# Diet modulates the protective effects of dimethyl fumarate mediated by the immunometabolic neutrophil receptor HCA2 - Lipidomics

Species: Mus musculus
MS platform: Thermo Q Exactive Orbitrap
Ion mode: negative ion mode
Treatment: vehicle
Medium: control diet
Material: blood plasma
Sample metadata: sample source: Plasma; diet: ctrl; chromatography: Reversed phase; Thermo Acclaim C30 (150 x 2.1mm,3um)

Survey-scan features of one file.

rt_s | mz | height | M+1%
999 | 964.662 | 9.0e4 | 57
999 | 915.689 | 8.1e4 | -
999 | 914.689 | 7.1e4 | -
999 | 850.597 | 6.7e4 | -
1002 | 710.632 | 6.1e5 | 44
1002 | 876.611 | 2.7e5 | 47
1002 | 765.522 | 1.9e5 | 48
1002 | 742.658 | 1.4e5 | 67
1002 | 734.593 | 1.4e5 | -
1002 | 1008.742 | 1.2e5 | 41
1002 | 784.502 | 1.2e5 | -
1002 | 680.619 | 1.2e5 | -
1002 | 944.597 | 1.2e5 | -
1002 | 748.542 | 1.1e5 | -
1002 | 1461.548 | 1.1e5 | 64
1002 | 962.688 | 1.0e5 | 62
1002 | 1012.587 | 9.4e4 | -
1002 | 959.757 | 8.8e4 | 68
1002 | 755.494 | 8.4e4 | -
1002 | 1420.582 | 6.1e4 | 106
1002 | 933.743 | 6.1e4 | 57
1002 | 947.813 | 5.6e4 | -
1002 | 1148.562 | 4.8e4 | -
1002 | 1597.522 | 4.6e4 | -
1002 | 1690.559 | 4.2e4 | -
1002 | 565.127 | 4.1e4 | -
1005 | 1335.602 | 6.4e5 | 74
1005 | 1674.384 | 5.8e5 | 90
1005 | 1742.370 | 4.4e5 | 124
1005 | 1878.343 | 4.4e5 | 104
1005 | 849.664 | 4.1e5 | 51
1005 | 1810.355 | 4.0e5 | 126
1005 | 873.711 | 3.9e5 | 59
1005 | 917.650 | 3.2e5 | 49
1005 | 941.698 | 3.2e5 | 58
1005 | 1946.328 | 3.2e5 | 119
1005 | 1009.683 | 2.8e5 | 57
1005 | 1077.671 | 2.8e5 | 57
1005 | 1145.658 | 2.7e5 | 55
1005 | 914.782 | 2.5e5 | 57
1005 | 876.681 | 2.5e5 | 56
1005 | 2082.301 | 2.4e5 | 101
1005 | 1281.632 | 2.4e5 | 58
1005 | 903.719 | 2.1e5 | 51
1005 | 1121.612 | 2.1e5 | 73
1005 | 1189.601 | 2.0e5 | 75
1005 | 1257.588 | 2.0e5 | 68
1005 | 2150.290 | 2.0e5 | 120
1005 | 1073.608 | 1.9e5 | 65
1005 | 1005.622 | 1.9e5 | 72
1005 | 888.671 | 1.7e5 | 55
1005 | 1485.597 | 1.6e5 | 72
1005 | 1325.575 | 1.6e5 | 52
1005 | 1080.642 | 1.6e5 | 61
1005 | 1141.597 | 1.5e5 | 63
1005 | 944.669 | 1.5e5 | 67
1005 | 1553.584 | 1.4e5 | 55
1005 | 862.657 | 1.4e5 | 54
1005 | 1393.562 | 1.3e5 | 63
1005 | 2218.276 | 1.2e5 | 124
1005 | 1107.680 | 1.2e5 | 62
1005 | 1284.601 | 1.2e5 | 53
1005 | 1352.592 | 1.2e5 | 46
1005 | 1022.761 | 1.1e5 | -
1005 | 1195.778 | 1.0e5 | 79
1005 | 1175.669 | 9.6e4 | 55
1005 | 1027.604 | 8.9e4 | -
1005 | 2355.246 | 8.9e4 | -
1005 | 1243.654 | 8.8e4 | 50
1005 | 1621.570 | 8.3e4 | 75
1005 | 1675.544 | 8.2e4 | 56
1005 | 1529.536 | 7.1e4 | 57
1005 | 1413.547 | 6.7e4 | -
1005 | 1488.567 | 6.6e4 | 83
1005 | 867.658 | 6.5e4 | -
1005 | 2301.281 | 6.5e4 | -
1005 | 1868.315 | 6.5e4 | -
1005 | 2028.325 | 6.3e4 | -
1005 | 1936.304 | 6.1e4 | -
1005 | 1407.579 | 5.7e4 | -
1005 | 650.609 | 5.7e4 | -
1005 | 1163.577 | 5.4e4 | -
1005 | 1271.603 | 4.9e4 | -
1005 | 495.479 | 4.9e4 | -
1005 | 1556.556 | 4.8e4 | -
1005 | 344.999 | 4.0e4 | -
1008 | 1403.590 | 4.9e5 | 53
1008 | 1471.579 | 3.5e5 | 66
1008 | 985.639 | 2.8e5 | 55
1008 | 2014.315 | 2.5e5 | 125
1008 | 1539.566 | 2.4e5 | 64
1008 | 1053.626 | 2.4e5 | 61
1008 | 1213.647 | 2.3e5 | 70
1008 | 859.606 | 2.1e5 | -
1008 | 1349.620 | 2.0e5 | 62
1008 | 1417.607 | 2.0e5 | 67
1008 | 1012.657 | 1.7e5 | 51
1008 | 1148.628 | 1.7e5 | 52
1008 | 859.623 | 1.6e5 | -
1008 | 1216.616 | 1.6e5 | 52
1008 | 1277.571 | 1.4e5 | 56
1008 | 1039.693 | 1.2e5 | 76
1008 | 1209.582 | 1.2e5 | 59
1008 | 1607.557 | 1.2e5 | 75
1008 | 2286.257 | 1.1e5 | 91
1008 | 859.762 | 1.1e5 | -
1008 | 708.652 | 1.1e5 | -
1008 | 2096.311 | 8.9e4 | 90
1008 | 800.617 | 8.1e4 | -
1008 | 1311.642 | 7.9e4 | 72
1008 | 2141.259 | 7.5e4 | -
1008 | 1019.637 | 7.5e4 | -
1008 | 1379.627 | 7.2e4 | 72
1008 | 1125.624 | 6.9e4 | -
1008 | 859.803 | 6.6e4 | -
1008 | 1193.611 | 6.5e4 | -
1008 | 1447.616 | 6.0e4 | -
1008 | 1329.586 | 5.7e4 | -
1008 | 1107.869 | 5.1e4 | -
1008 | 1515.604 | 5.0e4 | -
1008 | 1079.627 | 4.4e4 | -
1008 | 972.709 | 4.0e4 | -
1008 | 1509.562 | 3.6e4 | -
1010 | 872.676 | 4.2e5 | -
1010 | 682.636 | 2.2e5 | 40
1010 | 771.641 | 1.0e5 | -
1010 | 1189.765 | 9.2e4 | 111
1010 | 778.577 | 8.4e4 | -
1010 | 996.745 | 6.6e4 | -
1010 | 394.891 | 6.2e4 | -
1010 | 1689.557 | 5.4e4 | -
1010 | 1026.754 | 4.2e4 | -
1010 | 1481.537 | 4.1e4 | -
1012 | 686.426 | 1.8e5 | -
1012 | 658.394 | 1.2e5 | -
1012 | 676.396 | 1.2e5 | -
1012 | 648.365 | 1.0e5 | -
1012 | 714.457 | 8.0e4 | -
1014 | 900.717 | 5.5e5 | 48
1014 | 870.705 | 1.9e5 | 59
1014 | 1104.868 | 1.6e5 | 70
1014 | 1671.382 | 1.2e5 | 87
1014 | 920.601 | 1.2e5 | 40
1014 | 1739.366 | 9.0e4 | -
1014 | 1807.356 | 8.8e4 | -
1014 | 2012.314 | 8.1e4 | -
1014 | 1875.341 | 6.8e4 | 147
1014 | 938.631 | 6.6e4 | -
1014 | 1609.560 | 4.2e4 | -
1014 | 1743.526 | 4.1e4 | -
1014 | 972.591 | 3.9e4 | -
1014 | 1598.527 | 3.5e4 | -
1015 | 992.666 | 4.3e5 | 61
1015 | 852.613 | 2.0e5 | 41
1015 | 1060.651 | 1.6e5 | 59
1015 | 1128.641 | 9.2e4 | -
1015 | 988.588 | 8.4e4 | 45
1015 | 984.744 | 8.3e4 | 59
1015 | 974.588 | 7.7e4 | -
1015 | 888.717 | 6.9e4 | 57
1015 | 978.599 | 6.4e4 | 63
1015 | 910.611 | 5.8e4 | 52
1015 | 1056.578 | 5.8e4 | -
1015 | 970.669 | 5.4e4 | -
1015 | 878.671 | 5.2e4 | -
1015 | 1008.648 | 4.6e4 | -
1015 | 857.780 | 4.6e4 | -
1015 | 1034.758 | 3.9e4 | -
1015 | 1124.563 | 3.9e4 | -
1018 | 1171.783 | 8.3e4 | 73
1018 | 1114.576 | 5.5e4 | -
1018 | 870.661 | 3.2e4 | -
1019 | 692.622 | 7.6e5 | 51
1019 | 648.632 | 5.4e5 | 42
1019 | 646.616 | 4.8e5 | 44
1019 | 684.612 | 2.3e5 | -
1019 | 682.593 | 2.3e5 | -
1019 | 709.612 | 2.2e5 | 49
1019 | 686.606 | 8.4e4 | -
1019 | 1006.678 | 7.4e4 | 62
1019 | 738.666 | 6.4e4 | -
1019 | 1074.667 | 3.8e4 | -
1019 | 812.534 | 3.2e4 | -
1019 | 762.625 | 2.7e4 | -
1021 | 938.691 | 3.2e5 | 61
1021 | 711.629 | 2.8e5 | -
1021 | 1142.657 | 2.8e4 | -
1022 | 976.740 | 8.9e4 | 74
1022 | 798.642 | 2.9e4 | -
1025 | 352.855 | 5.2e4 | -
1025 | 366.870 | 3.8e4 | -
1027 | 780.595 | 1.1e5 | 52
1027 | 998.763 | 7.4e4 | 73
1027 | 1002.758 | 6.7e4 | 64
1027 | 1147.785 | 6.2e4 | 80
1027 | 692.659 | 3.9e4 | 45
1030 | 668.624 | 6.2e5 | 48
1030 | 622.618 | 3.8e5 | 47
1030 | 706.640 | 3.1e5 | 46
1030 | 685.614 | 2.2e5 | 41
1030 | 658.595 | 1.9e5 | 44
1030 | 660.634 | 1.7e5 | 47
1030 | 810.643 | 1.5e5 | 50
1030 | 696.611 | 1.1e5 | -
1032 | 723.630 | 9.4e4 | 41
1032 | 844.647 | 6.6e4 | 36
1032 | 836.659 | 6.0e4 | 45
1032 | 772.627 | 5.6e4 | 57
1032 | 882.709 | 3.6e4 | 54
1032 | 878.631 | 3.0e4 | -
1032 | 2349.534 | 2.8e4 | 92
1034 | 952.744 | 5.8e4 | 66
1035 | 745.617 | 2.4e5 | 58
1035 | 834.642 | 3.6e4 | 59
1037 | 863.716 | 4.1e4 | -
1037 | 1118.654 | 3.4e4 | 76
1038 | 555.480 | 1.7e5 | 37
1038 | 982.678 | 7.6e4 | 75
1038 | 1120.719 | 6.8e4 | 60
1038 | 756.595 | 5.8e4 | 60
1038 | 974.764 | 4.1e4 | -
1038 | 1186.640 | 2.8e4 | 98
1040 | 702.620 | 7.5e5 | 48
1040 | 984.746 | 5.9e5 | 61
1040 | 677.554 | 4.4e5 | 46
1040 | 914.690 | 4.3e5 | 56
1040 | 729.639 | 3.9e5 | 48
1040 | 756.675 | 1.3e5 | 47
1040 | 1052.733 | 1.3e5 | 68
1040 | 858.712 | 9.2e4 | -
1040 | 780.636 | 8.4e4 | 53
1040 | 826.627 | 5.5e4 | 68
1040 | 1188.707 | 5.5e4 | 66
1040 | 978.758 | 5.4e4 | 52
1040 | 1050.666 | 5.4e4 | 62
1040 | 822.641 | 5.3e4 | 47
1040 | 830.547 | 5.1e4 | -
1040 | 828.545 | 4.0e4 | -
1040 | 960.830 | 3.7e4 | -
1040 | 765.560 | 3.6e4 | -
1040 | 1256.694 | 3.6e4 | 107
1040 | 812.701 | 3.4e4 | -
1040 | 1324.681 | 3.2e4 | -
1041 | 724.649 | 2.3e5 | 52
1041 | 694.638 | 1.2e5 | -
1041 | 794.598 | 1.2e5 | 62
1041 | 748.609 | 1.1e5 | 45
1041 | 928.799 | 9.1e4 | 60
1041 | 762.561 | 6.8e4 | 55
1041 | 1078.749 | 5.3e4 | 67
1041 | 716.541 | 5.0e4 | 62
1041 | 714.543 | 4.9e4 | -
1041 | 961.828 | 3.7e4 | 55
1041 | 1307.215 | 3.7e4 | -
1041 | 523.511 | 3.6e4 | -
1041 | 1084.774 | 3.6e4 | 86
1041 | 986.798 | 3.4e4 | -
1041 | 1024.851 | 3.1e4 | -
1043 | 1010.762 | 2.5e5 | 66
1043 | 796.522 | 1.4e5 | 41
1043 | 762.529 | 1.1e5 | 48
1043 | 769.510 | 9.4e4 | 57
1043 | 858.644 | 6.9e4 | 66
1043 | 894.662 | 4.7e4 | -
1043 | 800.516 | 4.5e4 | -
1043 | 1072.761 | 3.7e4 | 98
1043 | 1146.737 | 3.5e4 | 79
1045 | 779.539 | 1.5e5 | 49
1045 | 664.628 | 4.7e4 | -
1047 | 1077.675 | 1.2e5 | 58
1048 | 941.700 | 2.3e5 | 59
1048 | 1009.688 | 1.5e5 | 47
1048 | 813.689 | 8.5e4 | 58
1048 | 1028.777 | 5.0e4 | -
1048 | 1191.787 | 4.5e4 | -
1050 | 836.659 | 6.6e4 | 59
1050 | 696.654 | 4.7e4 | 40
1052 | 870.709 | 3.3e5 | 56
1052 | 824.703 | 1.1e5 | 61
1052 | 887.695 | 4.2e4 | -
1052 | 940.706 | 3.1e4 | -
1052 | 935.764 | 2.9e4 | 61
1053 | 784.627 | 9.4e4 | 43
1053 | 1192.791 | 3.7e4 | -
1057 | 960.749 | 5.0e5 | 63
1057 | 812.659 | 1.1e5 | 45
1057 | 1028.735 | 9.7e4 | 64
1057 | 1096.722 | 5.5e4 | 57
1057 | 668.617 | 5.0e4 | -
1057 | 632.639 | 4.2e4 | -
1057 | 1164.710 | 4.1e4 | 64
1057 | 1122.735 | 3.7e4 | -
1057 | 1009.754 | 3.3e4 | -
1057 | 1232.694 | 3.3e4 | 63
1057 | 660.635 | 3.0e4 | -
1058 | 986.764 | 3.5e5 | 69
1058 | 678.645 | 2.0e5 | 46
1058 | 1123.790 | 1.1e5 | 79
1058 | 1054.748 | 6.8e4 | 68
1058 | 1004.774 | 3.9e4 | -
1058 | 948.712 | 3.7e4 | 72
1058 | 1060.777 | 3.4e4 | -
1058 | 860.661 | 3.3e4 | 70
1058 | 1300.685 | 2.7e4 | 74
1060 | 1048.766 | 7.2e4 | 61
1060 | 958.742 | 3.3e4 | 54
1060 | 1190.723 | 3.3e4 | 40
1060 | 932.726 | 3.3e4 | 72
1061 | 834.644 | 1.1e5 | 57
1061 | 1036.778 | 5.8e4 | 66
1061 | 902.631 | 2.9e4 | 58
1063 | 982.798 | 7.5e4 | 61
1063 | 1013.781 | 7.1e4 | -
1063 | 1149.803 | 5.8e4 | 79
1063 | 760.627 | 3.1e4 | 56
1063 | 1009.802 | 2.9e4 | -
1065 | 682.639 | 6.7e5 | 46
1065 | 636.634 | 3.8e5 | 49
1065 | 786.643 | 3.1e5 | 50
1065 | 672.611 | 2.0e5 | 48
1065 | 652.629 | 1.3e5 | 38
1065 | 720.655 | 1.0e5 | 48
1065 | 845.653 | 9.7e4 | 72
1065 | 854.631 | 7.4e4 | 49
1065 | 1028.780 | 5.5e4 | 73
1065 | 674.649 | 5.1e4 | 50
1065 | 669.620 | 4.4e4 | 44
1065 | 710.627 | 4.3e4 | -
1065 | 922.621 | 3.8e4 | 50
1065 | 737.646 | 3.5e4 | -
1065 | 990.608 | 3.5e4 | 57
1065 | 1038.862 | 2.9e4 | 67
1067 | 699.630 | 2.1e5 | 47
1067 | 871.669 | 3.2e4 | -
1067 | 998.761 | 3.1e4 | -
1069 | 936.748 | 5.4e4 | 54
1072 | 963.766 | 4.9e4 | 38
1072 | 736.686 | 4.2e4 | 50
1072 | 512.802 | 3.1e4 | -
1072 | 1024.767 | 2.7e4 | 79
1074 | 726.665 | 2.1e5 | 50
1074 | 680.659 | 2.0e5 | 60
1074 | 836.657 | 2.0e5 | 52
1074 | 716.636 | 7.1e4 | 64
1074 | 810.643 | 5.2e4 | -
1074 | 848.679 | 4.6e4 | -
1074 | 904.644 | 4.1e4 | 78
1074 | 743.655 | 4.1e4 | 66
1074 | 942.682 | 3.4e4 | -
1075 | 752.679 | 3.0e4 | -
1078 | 793.554 | 5.5e5 | 51
1078 | 783.525 | 3.7e5 | 49
1078 | 738.664 | 3.5e5 | 53
1078 | 810.537 | 2.5e5 | 41
1078 | 762.625 | 2.5e5 | 57
1078 | 1344.274 | 2.2e5 | 65
1078 | 708.653 | 2.0e5 | 44
1078 | 1334.245 | 1.9e5 | 86
1078 | 776.544 | 1.9e5 | 54
1078 | 808.615 | 1.9e5 | 81
1078 | 874.692 | 1.8e5 | 47
1078 | 942.813 | 1.4e5 | 65
1078 | 776.576 | 1.2e5 | 53
1078 | 730.556 | 1.1e5 | 52
1078 | 728.558 | 9.4e4 | 47
1078 | 771.665 | 7.0e4 | 66
1078 | 773.497 | 6.8e4 | -
1078 | 807.570 | 6.3e4 | -
1078 | 392.390 | 5.3e4 | -
1078 | 352.854 | 4.2e4 | -
1078 | 707.615 | 3.3e4 | -
1078 | 756.675 | 3.2e4 | -
1078 | 1044.759 | 2.9e4 | -
1080 | 1004.772 | 1.8e5 | 74
1080 | 710.667 | 6.7e4 | -
1080 | 1072.758 | 6.0e4 | -
1080 | 838.666 | 4.0e4 | -
1080 | 1074.770 | 3.2e4 | -
1082 | 924.710 | 1.2e5 | 49
1082 | 857.680 | 9.4e4 | 42
1082 | 845.679 | 4.3e4 | -
1084 | 884.723 | 1.2e5 | 49
1084 | 887.727 | 1.0e5 | 55
1084 | 892.744 | 3.8e4 | -
1084 | 974.764 | 3.3e4 | 85
1086 | 859.668 | 1.7e5 | 56
1086 | 812.658 | 1.1e5 | 50
1086 | 890.690 | 1.0e5 | 53
1086 | 1030.787 | 6.5e4 | 65
1086 | 880.646 | 2.8e4 | 52
1090 | 885.688 | 4.0e4 | 75
1090 | 1048.764 | 2.9e4 | -
1091 | 916.707 | 1.2e5 | 61
1091 | 980.776 | 1.1e5 | 64
1095 | 1012.780 | 5.9e5 | 67
1095 | 1080.767 | 1.2e5 | 64
1095 | 1148.755 | 7.4e4 | 59
1095 | 900.712 | 7.2e4 | 61
1095 | 1216.741 | 5.2e4 | 75
1095 | 1284.728 | 4.3e4 | 81
